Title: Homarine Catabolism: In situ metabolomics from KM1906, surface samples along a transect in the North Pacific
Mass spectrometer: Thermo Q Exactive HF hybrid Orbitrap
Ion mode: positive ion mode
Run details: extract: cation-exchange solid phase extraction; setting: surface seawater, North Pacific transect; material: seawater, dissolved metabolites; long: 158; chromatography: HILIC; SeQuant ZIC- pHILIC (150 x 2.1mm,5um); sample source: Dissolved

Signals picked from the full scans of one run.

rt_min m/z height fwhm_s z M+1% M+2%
2.17 183.113 4.8e4 16 - - -
2.17 239.984 4.5e4 7 - - -
2.17 159.113 3.8e4 9 - - -
2.17 116.053 2.8e4 12 - - -
2.17 262.144 2.4e4 15 - - -
2.17 69.045 2.2e4 8 - - -
2.19 186.055 8.4e4 20 - - -
2.19 181.026 6.8e4 5 - - -
2.19 113.079 5.2e4 5 - - -
2.19 237.986 5.2e4 6 - - -
2.19 129.102 4.6e4 10 - - -
2.19 140.071 4.4e4 16 - - -
2.19 163.087 2.9e4 8 - - -
2.20 206.045 8.5e4 7 - - -
2.20 195.113 6.1e4 8 - - -
2.20 175.108 5.5e4 6 - - -
2.20 136.039 4.8e4 8 - - -
2.20 180.029 3.0e4 5 - - -
2.22 225.055 6.3e4 4 - - -
2.22 230.970 6.2e4 6 - - -
2.22 271.996 3.1e4 6 - - -
2.23 99.045 8.6e4 6 - - -
2.23 137.096 8.3e4 7 - - -
2.23 206.081 7.6e4 4 - - -
2.23 248.071 7.5e4 5 - - -
2.23 173.117 7.1e4 6 - - -
2.23 238.050 6.4e4 5 - - -
2.23 167.082 4.8e4 6 - - -
2.23 254.046 4.8e4 6 - - -
2.23 257.056 4.2e4 6 - - -
2.23 127.087 3.9e4 30 - - -
2.23 195.088 3.6e4 11 - - -
2.25 142.086 9.6e4 18 - - -
2.25 265.061 9.5e4 5 - - -
2.25 182.118 9.2e4 33 - - -
2.25 183.102 9.0e4 12 - - -
2.25 217.061 8.8e4 5 - - -
2.25 169.097 8.3e4 5 - - -
2.25 165.091 7.9e4 6 - - -
2.25 267.076 7.5e4 6 - - -
2.25 220.154 7.3e4 4 - - -
2.25 243.076 7.0e4 4 - - -
2.25 204.066 7.0e4 6 - - -
2.25 240.066 6.9e4 6 - - -
2.25 237.066 6.8e4 7 - - -
2.25 191.045 6.7e4 4 - - -
2.25 211.108 6.6e4 6 - - -
2.25 172.058 6.6e4 4 - - -
2.25 249.066 6.4e4 6 - - -
2.25 159.102 6.2e4 4 - - -
2.25 230.045 6.1e4 8 - - -
2.25 196.097 6.1e4 6 - - -
2.25 180.065 6.1e4 4 - - -
2.25 128.071 6.1e4 12 - - -
2.25 212.128 5.9e4 11 - - -
2.25 199.097 5.9e4 4 - - -
2.25 256.166 5.8e4 6 - - -
2.25 208.097 5.8e4 6 - - -
2.25 346.175 5.7e4 6 - - -
2.25 192.102 5.6e4 6 - - -
2.25 213.123 5.6e4 7 - - -
2.25 178.086 5.3e4 11 - - -
2.25 149.071 5.2e4 5 - - -
2.25 223.108 5.0e4 5 - - -
2.25 205.050 5.0e4 4 - - -
2.25 222.112 5.0e4 6 - - -
2.25 209.129 5.0e4 11 - - -
2.25 193.134 4.8e4 25 - - -
2.25 181.097 4.6e4 9 - - -
2.25 193.096 4.6e4 11 - - -
2.25 256.154 4.4e4 4 - - -
2.25 221.071 4.4e4 8 - - -
2.25 185.071 4.4e4 6 - - -
2.25 210.113 4.3e4 8 - - -
2.25 243.134 4.2e4 15 - - -
2.25 164.071 4.2e4 13 - - -
2.25 229.061 4.2e4 5 - - -
2.25 187.087 4.1e4 6 - - -
2.25 304.176 4.0e4 17 - - -
2.25 292.060 4.0e4 8 - - -
2.25 170.060 4.0e4 6 - - -
2.25 225.123 3.9e4 20 - - -
2.25 160.097 3.9e4 21 - - -
2.25 157.170 3.7e4 44 - - -
2.25 203.082 3.7e4 8 - - -
2.25 232.061 3.7e4 6 - - -
2.25 203.045 3.5e4 7 - - -
2.25 182.081 3.5e4 8 - - -
2.25 135.081 3.5e4 10 - - -
2.25 192.066 3.4e4 10 - - -
2.25 129.091 3.4e4 20 - - -
2.25 155.082 3.1e4 18 - - -
2.25 244.264 2.7e4 28 - - -
2.26 178.050 9.7e4 5 - - -
2.26 194.045 9.4e4 5 - - -
2.26 261.121 9.0e4 5 - - -
2.26 202.144 8.9e4 5 - - -
2.26 248.164 8.2e4 5 - - -
2.26 169.076 8.0e4 6 - - -
2.26 315.301 7.5e4 9 - - -
2.26 255.076 7.4e4 6 - - -
2.26 230.248 7.2e4 24 - - -
2.26 128.050 7.0e4 6 - - -
2.26 187.097 6.7e4 5 - - -
2.26 166.050 6.1e4 13 - - -
2.26 236.092 5.6e4 4 - - -
2.26 205.061 5.2e4 7 - - -
2.26 177.066 5.2e4 11 - - -
2.26 82.066 4.7e4 9 - - -
2.26 125.082 4.4e4 8 - - -
2.26 241.105 4.2e4 6 - - -
2.26 199.108 4.0e4 5 - - -
2.26 271.957 3.9e4 6 - - -
2.26 191.111 3.8e4 21 - - -
2.26 240.077 3.4e4 10 - - -
2.26 228.123 2.9e4 19 - - -
2.26 167.118 2.5e4 16 - - -
2.28 280.175 8.4e4 4 - - -
2.28 173.129 5.5e4 8 - - -
2.28 173.081 5.2e4 6 - - -
2.28 133.134 4.6e4 52 - - -
2.28 167.045 4.2e4 7 - - -
2.28 243.055 3.0e4 31 - - -
2.30 329.280 4.2e4 12 - - -
2.31 149.117 2.7e4 18 - - -
2.31 73.065 2.6e4 68 - - -
2.31 132.121 2.5e4 49 - - -
2.31 145.097 2.3e4 18 - - -
2.33 120.056 5.0e4 8 - - -
2.33 357.099 2.4e4 18 - - -
2.33 186.149 2.1e4 10 - - -
2.33 288.113 2.0e4 74 - - -
2.34 94.029 6.2e4 12 - - -
2.34 71.050 2.7e4 45 - - -
2.34 186.185 2.1e4 6 - - -
2.34 166.975 1.6e4 6 - - -
2.36 111.056 8.0e4 18 - - -
2.36 139.018 5.4e4 29 - - -
2.36 148.035 2.6e4 12 - - -
2.36 136.112 2.5e4 18 - - -
2.36 88.096 2.4e4 17 - - -
2.36 71.069 1.7e4 7 - - -
2.36 117.066 1.5e4 29 - - -
2.40 186.197 2.8e4 69 - - -
2.40 134.090 2.3e4 17 - - -
2.40 339.088 2.2e4 100 - - -
2.40 136.101 2.2e4 17 - - -
2.40 142.004 1.8e4 16 - - -
2.42 170.071 8.0e4 31 - - -
2.42 144.928 3.6e4 35 - - -
2.42 174.074 1.9e4 7 - - -
2.42 399.891 1.8e4 35 - - -
2.42 156.991 1.7e4 41 - - -
2.43 360.180 1.8e4 19 - - -
2.43 382.877 1.7e4 11 - - -
2.43 184.108 1.7e4 6 - - -
2.45 62.982 8.5e4 35 - - -
2.45 315.191 7.7e4 33 - - -
2.45 124.039 4.8e4 25 - - -
2.45 72.045 3.6e4 20 - - -
2.45 230.085 1.5e4 19 - - -
2.47 322.910 2.0e4 10 - - -
2.47 188.054 2.0e4 21 - - -
2.48 169.097 1.8e4 39 - - -
2.48 204.066 1.6e4 15 - - -
2.50 91.051 2.8e4 58 - - -
2.50 79.022 2.1e4 15 - - -
2.50 167.045 1.9e4 15 - - -
2.50 141.983 1.7e4 6 - - -
2.50 445.165 1.7e4 7 - - -
2.50 104.107 1.6e4 9 - - -
2.51 192.096 6.0e4 41 - - -
2.51 208.935 2.0e4 36 - - -
2.51 420.332 2.0e4 7 - - -
2.51 158.097 1.9e4 20 - - -
2.51 165.091 1.8e4 5 - - -
2.51 105.034 1.8e4 21 - - -
2.53 278.903 3.0e4 32 - - -
2.53 84.058 3.0e4 64 - - -
2.53 202.975 2.3e4 19 - - -
2.53 186.185 2.1e4 4 - - -
2.53 361.253 2.0e4 9 - - -
2.53 355.935 1.9e4 18 - - -
2.53 184.061 1.8e4 23 - - -
2.54 158.081 7.0e4 28 - - -
2.54 198.066 4.3e4 51 - - -
2.59 97.992 3.0e4 35 - - -
2.59 168.946 2.4e4 30 - - -
2.59 186.149 1.9e4 14 - - -
2.59 137.107 1.9e4 22 - - -
2.59 170.154 1.9e4 119 - - -
2.59 251.985 1.7e4 9 - - -
2.59 165.066 1.7e4 26 - - -
2.61 163.039 8.5e4 16 - - -
2.61 162.033 6.0e4 12 - - -
2.61 191.053 2.4e4 56 - - -
2.62 124.097 6.9e4 19 - - -
2.62 135.055 6.6e4 20 - - -
2.62 343.154 1.9e4 6 - - -
2.62 234.134 1.6e4 16 - - -
2.62 425.267 1.6e4 9 - - -
2.64 360.248 5.8e4 36 - - -
2.64 358.235 2.7e4 39 - - -
2.64 218.936 2.6e4 34 - - -
2.64 193.102 2.6e4 19 - - -
2.64 312.229 2.0e4 16 - - -
2.64 126.128 1.8e4 36 - - -
2.64 164.107 1.8e4 7 - - -
2.64 136.103 1.7e4 18 - - -
2.65 127.073 7.6e4 39 - - -
2.65 212.074 7.4e4 20 - - -
2.65 96.056 6.5e4 14 - - -
2.65 84.056 6.5e4 16 - - -
2.65 69.045 4.9e4 24 - - -
2.65 107.061 4.7e4 7 - - -
2.65 111.067 3.0e4 15 - - -
2.65 140.143 2.6e4 21 - - -
2.65 121.040 2.5e4 24 - - -
2.65 144.081 2.2e4 28 - - -
2.65 115.050 2.1e4 13 - - -
2.65 126.066 2.1e4 20 - - -
2.65 202.144 1.9e4 16 - - -
2.65 304.248 1.8e4 9 - - -
2.67 184.181 7.9e4 342 - - -
2.67 148.112 2.9e4 30 - - -
2.67 68.050 2.0e4 22 - - -
2.68 77.039 2.8e4 60 - - -
2.68 113.071 2.3e4 32 - - -
2.68 100.040 1.6e4 23 - - -
2.68 165.091 1.5e4 7 - - -
2.70 139.058 4.4e4 29 - - -
2.70 212.033 3.2e4 33 - - -
2.70 179.064 2.7e4 56 - - -
2.70 416.374 1.5e4 6 - - -
2.71 186.185 2.4e4 65 - - -
2.71 233.186 2.2e4 33 - - -
2.71 183.169 1.7e4 28 - - -
2.73 73.085 3.8e4 66 - - -
2.73 128.144 2.1e4 59 - - -
2.73 113.079 1.8e4 7 - - -
2.73 142.004 1.7e4 11 - - -
2.73 388.212 1.7e4 13 - - -
2.73 73.040 1.6e4 17 - - -
2.74 75.094 2.2e4 13 - - -
2.74 227.334 2.0e4 12 - - -
2.76 95.019 2.0e4 51 - - -
2.76 60.058 1.8e4 14 - - -
2.76 288.253 1.6e4 12 - - -
2.77 208.181 1.9e4 53 - - -
2.77 208.170 1.9e4 31 - - -
2.77 115.087 1.8e4 14 - - -
2.79 708.512 3.9e4 228 - - -
2.82 125.082 2.4e4 17 - - -
2.82 99.045 1.5e4 7 - - -
2.84 478.865 3.2e4 29 - - -
2.84 304.248 2.0e4 10 - - -
2.84 262.144 1.8e4 17 - - -
2.84 150.128 1.7e4 10 - - -
2.84 225.123 1.6e4 8 - - -
2.85 150.055 5.3e4 57 - - -
2.85 203.139 2.4e4 54 - - -
2.85 289.249 1.8e4 7 - - -
2.85 330.264 1.5e4 11 - - -
2.87 124.112 2.0e4 29 - - -
2.87 213.093 1.6e4 20 - - -
2.87 153.128 1.5e4 7 - - -
2.88 209.013 1.9e4 32 - - -
2.88 184.097 1.9e4 49 - - -
2.88 87.045 1.7e4 19 - - -
2.90 155.045 8.6e4 21 - - -
2.90 147.076 4.8e4 23 - - -
2.90 126.055 1.9e4 29 - - -
2.90 401.887 1.8e4 30 - - -
2.90 148.097 1.7e4 19 - - -
2.90 218.211 1.7e4 36 - - -
2.90 218.139 1.7e4 7 - - -
2.90 246.243 1.6e4 11 - - -
2.90 81.071 1.5e4 15 - - -
2.91 137.035 4.8e4 17 - - -
2.91 313.177 3.4e4 87 - - -
2.91 193.102 1.6e4 10 - - -
2.91 287.952 1.5e4 25 - - -
2.93 335.978 5.2e4 35 - - -
2.93 475.298 2.4e4 172 - - -
2.93 88.096 1.8e4 35 - - -
2.93 183.102 1.8e4 8 - - -
2.93 275.176 1.5e4 11 - - -
2.95 138.066 3.3e4 62 - - -
2.95 190.061 2.4e4 54 - - -
2.95 193.095 2.2e4 65 - - -
2.95 153.057 2.1e4 11 - - -
2.95 142.004 2.0e4 17 - - -
2.95 173.129 1.6e4 21 - - -
2.95 198.149 1.6e4 25 - - -
2.96 113.060 2.1e4 92 - - -
2.96 242.045 2.0e4 17 - - -
2.96 302.306 1.6e4 13 - - -
2.98 235.081 3.5e4 23 - - -
2.98 205.061 1.9e4 19 - - -
2.98 202.144 1.7e4 38 - - -
2.98 438.379 1.7e4 14 - - -
2.99 493.327 1.7e4 6 - - -
3.01 131.075 7.3e4 21 - - -
3.01 316.188 1.8e4 11 - - -
3.01 382.130 1.6e4 6 - - -
3.02 261.121 5.8e4 127 - - -
3.02 183.149 2.0e4 42 - - -
3.02 209.154 2.0e4 5 - - -
3.02 139.112 1.9e4 57 - - -
3.02 202.107 1.9e4 46 - - -
3.02 152.128 1.5e4 5 - - -
3.02 140.011 1.5e4 8 - - -
3.05 156.044 3.7e4 33 - - -
3.05 227.332 1.8e4 17 - - -
3.05 105.034 1.7e4 7 - - -
3.05 167.082 1.6e4 32 - - -
3.07 105.045 3.8e4 76 - - -
3.08 322.910 2.0e4 29 - - -
3.08 343.154 1.6e4 5 - - -
3.12 165.139 1.8e4 66 - - -
3.12 264.159 1.5e4 16 - - -
3.12 240.077 1.5e4 9 - - -
3.13 162.055 8.3e4 24 - - -
3.13 275.277 1.5e4 16 - - -
3.15 399.891 2.0e4 53 - - -
3.16 185.117 2.0e4 12 - - -
3.16 109.065 1.6e4 22 - - -
3.18 432.238 2.1e4 15 - - -
3.18 228.123 1.8e4 33 - - -
3.18 469.938 1.6e4 6 - - -
3.18 113.079 1.6e4 18 - - -
3.20 126.075 1.7e4 34 - - -
3.21 394.353 1.5e4 13 - - -
3.23 198.113 1.6e4 48 - - -
3.23 143.107 1.6e4 33 - - -
3.24 256.059 1.7e4 45 - - -
3.24 273.254 1.5e4 9 - - -
3.26 148.051 2.0e4 28 - - -
3.27 186.066 5.6e4 37 - - -
3.27 340.348 1.8e4 29 - - -
3.29 141.066 1.9e4 37 - - -
3.29 171.055 1.7e4 29 - - -
3.31 492.324 6.2e4 250 - - -
3.31 153.066 2.5e4 38 - - -
3.31 384.146 1.9e4 12 - - -
3.31 189.148 1.7e4 7 - - -
3.31 185.154 1.6e4 9 - - -
3.31 81.070 1.6e4 18 - - -
3.31 117.066 1.6e4 31 - - -
3.31 150.128 1.5e4 9 - - -
3.32 382.877 2.0e4 47 - - -
3.32 174.066 1.7e4 13 - - -
3.34 126.066 2.0e4 58 - - -
3.34 124.112 1.9e4 23 - - -
3.34 184.108 1.6e4 8 - - -
3.35 60.058 1.9e4 31 - - -
3.35 85.051 1.8e4 9 - - -
3.37 117.111 2.5e4 155 - - -
3.38 151.050 7.6e4 21 - - -
3.38 229.118 2.2e4 61 - - -
3.38 234.134 2.1e4 38 - - -
3.38 208.935 1.6e4 34 - - -
3.38 275.277 1.6e4 9 - - -
3.40 71.069 2.0e4 87 - - -
3.40 153.077 1.9e4 87 - - -
3.40 227.331 1.8e4 9 - - -
3.40 160.133 1.6e4 48 - - -
3.42 552.871 2.1e4 15 - - -
3.42 169.086 2.0e4 14 - - -
3.42 168.066 1.8e4 13 - - -
3.42 106.066 1.7e4 22 - - -
3.42 222.112 1.7e4 23 - - -
3.42 218.211 1.6e4 68 - - -
3.42 174.033 1.6e4 16 - - -
3.43 113.071 2.4e4 42 - - -
3.45 237.066 2.1e4 35 - - -
3.45 104.107 1.7e4 27 - - -
3.45 262.238 1.5e4 29 - - -
3.46 175.050 4.6e4 56 - - -
3.46 185.092 3.2e4 22 - - -
3.46 278.903 2.6e4 32 - - -
3.46 208.170 1.7e4 17 - - -
3.46 273.254 1.6e4 9 - - -
3.48 123.027 2.9e4 22 - - -
3.48 175.108 2.1e4 56 - - -
3.48 197.129 1.7e4 34 - - -
3.48 160.023 1.6e4 83 - - -
3.49 126.055 3.9e4 28 - - -
3.49 212.033 2.2e4 41 - - -
3.49 253.061 1.8e4 31 - - -
3.49 87.045 1.7e4 22 - - -
3.49 216.123 1.6e4 7 - - -
3.49 185.154 1.5e4 23 - - -
3.51 111.044 2.2e4 32 - - -
3.51 289.249 2.1e4 52 - - -
3.51 202.050 1.9e4 21 - - -
3.51 416.373 1.9e4 28 - - -
3.51 284.295 1.8e4 28 - - -
3.51 401.887 1.6e4 4 - - -
3.52 164.034 6.3e4 73 - - -
